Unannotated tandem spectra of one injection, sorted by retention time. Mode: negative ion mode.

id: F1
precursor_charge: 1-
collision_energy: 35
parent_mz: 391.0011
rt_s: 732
Mz: [68.9954, 92.9952, 100.9332, 108.9902, 112.9850, 116.9952, 128.9964, 154.9921, 192.9892, 198.9988, 214.9919, 216.9884, 218.9873, 222.9986, 262.9926, 264.9890, 266.9851, 286.9913, 290.9863, 302.9854, 306.9981, 330.9795]
RelativeIntensity: [8.99, 14.00, 7.32, 7.43, 13.27, 12.88, 8.71, 8.65, 7.40, 7.66, 9.25, 33.23, 7.57, 7.91, 8.08, 9.09, 100.00, 38.16, 11.36, 9.83, 12.13, 9.19]

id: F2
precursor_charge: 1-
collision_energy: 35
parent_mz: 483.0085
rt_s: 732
Mz: [112.9849, 146.9866, 210.9982, 216.9886, 222.9985, 228.9887, 240.9883, 252.9885, 258.9974, 266.9853, 268.9829, 272.9946, 279.0037, 288.9892, 290.9851, 299.0102, 310.9913, 318.9799, 319.0165, 338.9860, 358.9922, 378.9986]
RelativeIntensity: [20.84, 19.13, 16.14, 17.35, 16.28, 15.17, 16.37, 36.99, 19.30, 18.30, 22.95, 29.08, 45.17, 15.11, 100.00, 29.08, 18.36, 85.69, 25.88, 66.80, 35.06, 17.40]

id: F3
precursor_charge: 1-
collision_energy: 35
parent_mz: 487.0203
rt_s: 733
Mz: [68.9954, 94.9946, 108.9904, 112.9851, 198.9984, 204.9891, 216.9893, 224.9958, 252.9890, 254.9861, 266.9860, 272.9947, 274.9926, 300.9911, 302.9858, 303.0059, 316.9829, 322.9920, 338.9865, 342.9981, 363.0046, 383.0114]
RelativeIntensity: [6.05, 6.00, 6.32, 10.62, 7.35, 8.64, 10.80, 6.12, 10.11, 6.98, 12.82, 12.92, 7.10, 6.08, 100.00, 5.74, 12.89, 85.01, 6.26, 38.96, 18.75, 5.58]

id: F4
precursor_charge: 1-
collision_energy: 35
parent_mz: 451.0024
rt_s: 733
Mz: [92.9953, 116.9952, 154.9918, 170.9868, 178.9919, 186.9983, 204.9886, 216.9883, 228.9885, 240.9885, 246.9980, 248.9949, 256.9831, 260.9948, 267.0041, 278.9849, 281.0005, 287.0103, 298.9916, 306.9800, 326.9862, 346.9919]
RelativeIntensity: [32.42, 18.05, 21.08, 18.91, 19.58, 20.21, 25.73, 21.98, 26.22, 100.00, 43.80, 21.37, 22.84, 36.28, 53.42, 75.68, 21.42, 41.85, 24.30, 93.75, 55.27, 29.98]

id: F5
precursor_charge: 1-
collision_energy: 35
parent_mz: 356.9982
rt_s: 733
Mz: [68.9953, 92.9952, 94.9945, 108.9901, 112.9850, 116.9952, 120.9900, 128.9961, 130.9920, 140.9960, 146.9868, 154.9918, 161.0022, 170.9868, 178.9925, 182.9868, 202.9926, 204.9885, 222.9988, 232.9833, 266.9851, 316.9819]
RelativeIntensity: [18.53, 65.87, 16.86, 23.01, 23.17, 71.92, 100.00, 19.37, 18.49, 25.54, 19.43, 25.66, 34.55, 13.09, 15.64, 28.91, 34.25, 43.24, 14.17, 25.07, 23.72, 24.99]

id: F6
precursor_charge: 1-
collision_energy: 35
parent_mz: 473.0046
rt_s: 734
Mz: [68.9953, 92.9953, 112.9851, 146.9871, 170.9869, 186.9984, 204.9884, 205.1588, 216.9883, 224.9957, 228.9892, 245.0018, 260.9963, 278.9850, 280.9836, 289.0087, 298.9914, 324.9901, 328.9819, 329.0039, 348.9882, 368.9945]
RelativeIntensity: [11.39, 12.17, 11.67, 7.37, 7.99, 9.57, 9.42, 26.29, 11.26, 8.01, 9.07, 7.51, 7.71, 26.99, 8.99, 7.54, 14.85, 8.17, 100.00, 7.96, 40.91, 13.98]

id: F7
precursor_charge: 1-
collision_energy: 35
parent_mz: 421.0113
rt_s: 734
Mz: [92.9952, 108.9901, 112.9849, 116.9952, 128.9960, 146.9867, 152.9962, 154.9919, 170.9868, 173.0022, 178.9922, 186.9980, 190.9919, 192.9886, 228.9886, 248.9948, 256.9833, 266.9851, 276.9892, 296.9958, 316.9820, 340.9822]
RelativeIntensity: [51.90, 33.03, 34.79, 36.04, 40.14, 45.29, 45.61, 59.91, 38.31, 45.58, 48.83, 41.19, 47.95, 34.91, 98.68, 51.66, 100.00, 69.73, 78.76, 49.44, 45.00, 55.27]

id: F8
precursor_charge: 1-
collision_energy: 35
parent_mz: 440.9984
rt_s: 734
Mz: [68.9954, 92.9952, 100.9329, 108.9901, 112.9849, 116.9952, 146.9871, 154.9920, 170.9872, 192.9887, 228.9887, 232.9830, 240.9886, 252.9900, 264.9883, 266.9850, 272.9944, 314.9860, 316.9820, 336.9885, 340.9826, 356.9951]
RelativeIntensity: [8.39, 13.43, 11.67, 8.31, 8.80, 27.64, 9.30, 9.69, 9.56, 7.73, 9.26, 8.58, 8.34, 12.24, 11.61, 82.23, 8.68, 9.79, 100.00, 29.52, 7.63, 7.63]

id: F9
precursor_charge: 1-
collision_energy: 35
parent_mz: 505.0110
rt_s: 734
Mz: [68.9954, 112.9851, 178.9924, 192.9892, 216.9888, 228.9897, 236.9960, 252.9901, 257.0027, 264.9893, 281.0022, 290.9854, 292.9840, 296.9970, 297.0152, 310.9919, 312.9886, 317.0021, 318.9806, 340.9818, 360.9885, 380.9940]
RelativeIntensity: [9.20, 12.17, 7.76, 7.65, 9.11, 8.04, 7.54, 7.21, 9.48, 8.52, 8.31, 37.94, 7.60, 8.40, 8.60, 10.44, 7.28, 9.40, 11.40, 100.00, 46.44, 22.60]

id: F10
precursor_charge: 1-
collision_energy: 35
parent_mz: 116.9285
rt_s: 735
Mz: [73.0291, 99.9252, 100.9254, 116.9279]
RelativeIntensity: [4.11, 100.00, 8.36, 58.35]

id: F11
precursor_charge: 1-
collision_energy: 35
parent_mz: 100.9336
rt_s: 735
Mz: [83.9304, 100.9330]
RelativeIntensity: [62.35, 100.00]

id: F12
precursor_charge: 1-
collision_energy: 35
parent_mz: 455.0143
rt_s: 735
Mz: [68.9953, 92.9953, 108.9904, 112.9851, 128.9962, 146.9871, 170.9871, 186.9981, 204.9896, 216.9889, 226.9925, 240.9889, 242.9860, 254.9866, 262.9933, 266.9861, 281.0018, 290.9858, 304.9835, 310.9922, 330.9985, 351.0044]
RelativeIntensity: [7.89, 7.64, 5.60, 6.96, 7.76, 6.54, 5.04, 6.54, 6.59, 5.62, 4.94, 13.20, 5.24, 4.92, 6.52, 6.09, 5.62, 100.00, 5.68, 54.54, 32.25, 8.19]

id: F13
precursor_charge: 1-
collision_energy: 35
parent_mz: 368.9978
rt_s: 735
Mz: [68.9953, 92.9953, 96.9595, 112.9849, 116.9951, 146.9868, 154.9919, 166.9920, 170.9866, 178.9918, 185.0014, 194.9867, 205.0072, 214.9930, 216.9884, 225.0134, 240.9887, 244.9833, 264.9893, 268.9834, 284.9954, 328.9819]
RelativeIntensity: [23.72, 34.89, 16.72, 16.70, 27.49, 17.66, 26.22, 20.45, 18.98, 80.27, 18.10, 19.80, 38.77, 17.69, 92.29, 17.71, 27.69, 100.00, 80.42, 18.81, 21.58, 27.37]

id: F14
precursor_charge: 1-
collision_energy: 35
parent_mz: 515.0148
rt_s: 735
Mz: [92.9951, 112.9849, 146.9868, 170.9867, 182.9869, 210.9978, 216.9887, 240.9889, 264.9884, 270.9982, 272.9949, 284.9949, 291.0042, 302.9851, 305.0015, 311.0108, 322.9915, 330.9800, 331.0167, 350.9857, 370.9922, 390.9980]
RelativeIntensity: [20.63, 22.12, 20.10, 19.23, 25.83, 19.95, 26.88, 24.04, 46.24, 31.08, 19.13, 33.30, 43.82, 100.00, 19.80, 28.64, 43.12, 89.40, 31.52, 80.96, 41.21, 24.40]

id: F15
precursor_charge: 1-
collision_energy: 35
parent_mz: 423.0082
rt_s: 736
Mz: [92.9952, 108.9902, 112.9851, 116.9954, 128.9963, 130.9920, 170.9870, 204.9893, 216.9890, 228.9890, 230.9866, 242.9857, 248.9953, 250.9930, 255.0044, 278.9854, 298.9921, 314.9864, 318.9988, 339.0048, 342.9803, 362.9858]
RelativeIntensity: [13.06, 5.62, 7.64, 7.17, 5.05, 4.86, 6.14, 6.76, 5.90, 17.31, 5.66, 6.28, 14.66, 6.98, 5.02, 100.00, 60.35, 7.12, 18.24, 4.96, 6.12, 5.33]

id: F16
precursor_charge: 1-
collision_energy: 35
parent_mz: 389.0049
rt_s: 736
Mz: [68.9953, 92.9952, 116.9952, 120.9900, 128.9959, 132.9899, 140.9961, 142.9919, 146.9867, 152.9961, 161.0024, 166.9916, 170.9867, 173.0022, 178.9920, 190.9930, 194.9867, 214.9925, 216.9884, 244.9832, 264.9891, 328.9815]
RelativeIntensity: [27.10, 53.91, 24.48, 74.76, 35.77, 61.87, 45.65, 40.26, 34.16, 85.50, 41.19, 25.78, 42.80, 100.00, 35.77, 26.71, 35.25, 32.59, 61.77, 58.84, 35.64, 29.42]

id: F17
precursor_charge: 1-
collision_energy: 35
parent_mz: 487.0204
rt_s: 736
Mz: [68.9955, 92.9955, 112.9853, 182.9870, 192.9892, 198.9986, 202.9933, 204.9891, 216.9895, 228.9893, 248.9959, 252.9890, 254.9860, 266.9853, 272.9950, 290.9857, 302.9859, 316.9826, 322.9921, 342.9982, 363.0044, 383.0115]
RelativeIntensity: [6.73, 8.87, 12.05, 6.06, 6.46, 8.16, 7.23, 6.82, 7.21, 6.43, 6.82, 8.62, 6.49, 14.89, 15.97, 7.45, 100.00, 9.27, 93.02, 43.07, 28.05, 7.06]

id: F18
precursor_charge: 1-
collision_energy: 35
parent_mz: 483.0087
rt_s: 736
Mz: [92.9953, 170.9867, 202.9923, 216.9887, 222.9985, 228.9888, 240.9885, 252.9886, 258.9981, 266.9858, 268.9832, 272.9944, 279.0038, 290.9852, 293.0009, 299.0107, 310.9921, 318.9800, 319.0164, 338.9859, 358.9925, 378.9987]
RelativeIntensity: [19.23, 18.81, 18.52, 22.80, 18.03, 21.01, 19.15, 37.04, 23.21, 17.60, 18.54, 46.07, 48.41, 100.00, 18.73, 36.57, 25.73, 99.71, 28.66, 71.04, 38.77, 17.37]

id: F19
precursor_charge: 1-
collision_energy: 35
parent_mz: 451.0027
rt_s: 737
Mz: [92.9952, 108.9901, 112.9849, 146.9869, 170.9867, 186.9981, 204.9885, 210.9981, 216.9887, 228.9886, 240.9884, 246.9979, 260.9946, 267.0040, 278.9850, 281.0008, 287.0101, 298.9918, 306.9801, 307.0171, 326.9861, 346.9929]
RelativeIntensity: [30.74, 20.94, 24.49, 24.94, 23.71, 21.29, 31.64, 22.40, 23.86, 21.39, 87.16, 40.70, 39.62, 53.81, 79.44, 21.97, 44.70, 24.83, 100.00, 25.63, 64.55, 25.39]

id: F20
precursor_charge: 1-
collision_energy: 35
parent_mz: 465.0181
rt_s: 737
Mz: [92.9952, 96.9596, 108.9901, 112.9851, 146.9870, 170.9869, 214.9923, 216.9883, 228.9883, 234.9982, 252.9886, 255.0040, 261.0137, 266.9850, 272.9946, 280.9829, 281.0193, 290.9859, 300.9897, 320.9957, 340.9819, 341.0022]
RelativeIntensity: [17.29, 100.00, 11.55, 14.21, 13.02, 12.49, 15.88, 14.29, 13.39, 20.84, 38.70, 19.59, 13.46, 15.60, 47.53, 44.26, 12.61, 12.29, 70.51, 42.41, 13.56, 24.71]

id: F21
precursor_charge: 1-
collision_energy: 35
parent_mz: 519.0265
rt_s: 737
Mz: [92.9952, 108.9902, 112.9850, 146.9870, 216.9885, 228.9886, 240.9894, 258.9997, 260.9950, 264.9888, 266.9854, 278.9850, 284.9949, 290.9864, 305.0014, 306.9993, 314.9851, 328.9825, 334.9916, 354.9976, 375.0034, 395.0088]
RelativeIntensity: [9.72, 8.91, 14.20, 11.34, 11.78, 9.79, 9.44, 8.51, 8.67, 10.16, 10.23, 9.89, 12.63, 8.49, 12.46, 8.64, 100.00, 20.70, 85.11, 57.57, 29.44, 12.72]

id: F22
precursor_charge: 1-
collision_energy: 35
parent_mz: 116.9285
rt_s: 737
Mz: [73.0290, 99.9252, 100.9253, 116.9279]
RelativeIntensity: [3.93, 100.00, 7.20, 60.25]

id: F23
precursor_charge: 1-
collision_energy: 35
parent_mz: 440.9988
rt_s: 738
Mz: [68.9955, 92.9952, 100.9331, 112.9849, 116.9952, 154.9920, 170.9870, 178.9933, 192.9889, 216.9891, 228.9901, 240.9889, 252.9896, 264.9887, 266.9851, 268.9831, 272.9949, 292.9838, 316.9821, 317.0032, 336.9883, 356.9941]
RelativeIntensity: [7.73, 19.59, 9.97, 8.47, 24.44, 8.94, 9.26, 8.78, 11.14, 8.31, 7.46, 8.75, 12.47, 11.65, 76.95, 13.59, 7.51, 7.51, 100.00, 7.37, 32.18, 8.97]

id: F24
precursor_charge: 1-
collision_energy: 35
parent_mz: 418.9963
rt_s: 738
Mz: [92.9953, 108.9899, 112.9849, 116.9953, 146.9867, 154.9918, 178.9919, 186.9982, 214.9918, 216.9883, 228.9884, 234.9980, 244.9831, 248.9948, 252.9884, 255.0041, 266.9848, 275.0099, 290.9854, 294.9799, 295.0162, 314.9860]
RelativeIntensity: [25.24, 20.03, 25.49, 23.68, 19.53, 38.84, 25.56, 18.26, 24.41, 42.04, 94.82, 40.16, 32.98, 28.91, 20.72, 53.86, 100.00, 22.11, 27.66, 80.18, 18.43, 38.33]

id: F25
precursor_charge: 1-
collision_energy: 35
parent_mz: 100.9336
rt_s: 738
Mz: [83.9303, 100.9330]
RelativeIntensity: [65.04, 100.00]

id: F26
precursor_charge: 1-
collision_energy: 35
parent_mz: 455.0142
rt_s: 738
Mz: [68.9953, 92.9952, 94.9945, 108.9902, 112.9850, 128.9963, 146.9869, 154.9919, 170.9870, 186.9984, 192.9890, 204.9890, 216.9888, 240.9890, 260.9954, 281.0016, 288.9897, 290.9857, 310.9921, 330.9983, 351.0047, 354.9808]
RelativeIntensity: [7.72, 11.54, 5.99, 7.31, 8.64, 6.77, 7.21, 7.36, 9.39, 9.04, 7.18, 9.39, 9.88, 10.49, 5.97, 7.17, 5.83, 100.00, 50.93, 32.54, 8.90, 6.26]

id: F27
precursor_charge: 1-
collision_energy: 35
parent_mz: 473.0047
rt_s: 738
Mz: [68.9953, 92.9953, 94.9945, 112.9850, 146.9870, 170.9869, 180.9895, 186.9981, 204.9888, 205.1592, 240.9903, 256.9841, 264.9895, 276.9897, 278.9850, 280.9830, 284.9949, 298.9924, 300.9898, 328.9824, 348.9886, 368.9946]
RelativeIntensity: [8.88, 11.68, 6.56, 10.72, 12.70, 9.20, 6.75, 7.90, 16.71, 20.58, 7.29, 7.99, 7.07, 8.59, 20.18, 8.12, 6.62, 8.72, 6.70, 100.00, 43.41, 9.55]

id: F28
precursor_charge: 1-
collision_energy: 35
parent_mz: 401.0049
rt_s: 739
Mz: [92.9952, 108.9901, 112.9849, 116.9952, 128.9961, 140.9950, 146.9868, 154.9918, 178.9918, 182.9866, 190.9916, 204.9885, 210.9975, 226.9931, 228.9886, 248.9946, 256.9832, 266.9854, 276.9890, 296.9957, 300.9891, 340.9819]
RelativeIntensity: [30.13, 25.17, 29.27, 29.96, 20.45, 23.34, 21.80, 27.76, 30.40, 18.95, 35.45, 28.56, 24.37, 19.04, 98.05, 45.75, 100.00, 21.84, 55.32, 37.30, 19.30, 28.52]

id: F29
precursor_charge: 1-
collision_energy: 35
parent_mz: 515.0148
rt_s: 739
Mz: [112.9849, 170.9867, 216.9888, 228.9882, 232.9837, 240.9895, 250.9927, 264.9885, 278.9858, 284.9948, 291.0044, 298.9930, 300.9897, 302.9854, 305.0009, 311.0102, 322.9911, 330.9798, 331.0168, 350.9859, 370.9922, 390.9991]
RelativeIntensity: [30.18, 26.64, 33.25, 30.59, 24.90, 25.22, 24.21, 57.47, 23.01, 45.36, 47.88, 23.38, 25.85, 88.38, 28.71, 39.04, 41.82, 100.00, 41.09, 97.02, 57.57, 29.83]

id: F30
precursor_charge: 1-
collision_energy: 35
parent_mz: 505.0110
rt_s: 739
Mz: [96.9596, 108.9904, 112.9849, 204.9893, 216.9893, 236.9959, 245.0029, 248.9959, 252.9892, 281.0019, 288.9904, 290.9857, 292.9833, 296.9955, 310.9926, 312.9896, 317.0022, 318.9809, 340.9823, 360.9887, 380.9950, 401.0030]
RelativeIntensity: [6.33, 6.21, 8.04, 8.26, 7.22, 7.46, 6.23, 6.77, 6.16, 6.62, 6.15, 29.35, 8.06, 6.09, 8.59, 6.79, 8.04, 6.38, 100.00, 37.01, 20.23, 8.09]

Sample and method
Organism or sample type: Homo sapiens
Mass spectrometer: Thermo Orbitrap Fusion Lumos Tribrid
Study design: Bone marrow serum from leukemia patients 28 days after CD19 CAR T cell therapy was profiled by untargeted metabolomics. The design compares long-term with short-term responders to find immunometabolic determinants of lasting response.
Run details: method: reversed-phase negative; treatment: CD19 CAR T cell therapy; time: day 28 after CAR T infusion; material: bone marrow serum; clinical group: leukemia, short-term responder to CD19 CAR T therapy
Dataset: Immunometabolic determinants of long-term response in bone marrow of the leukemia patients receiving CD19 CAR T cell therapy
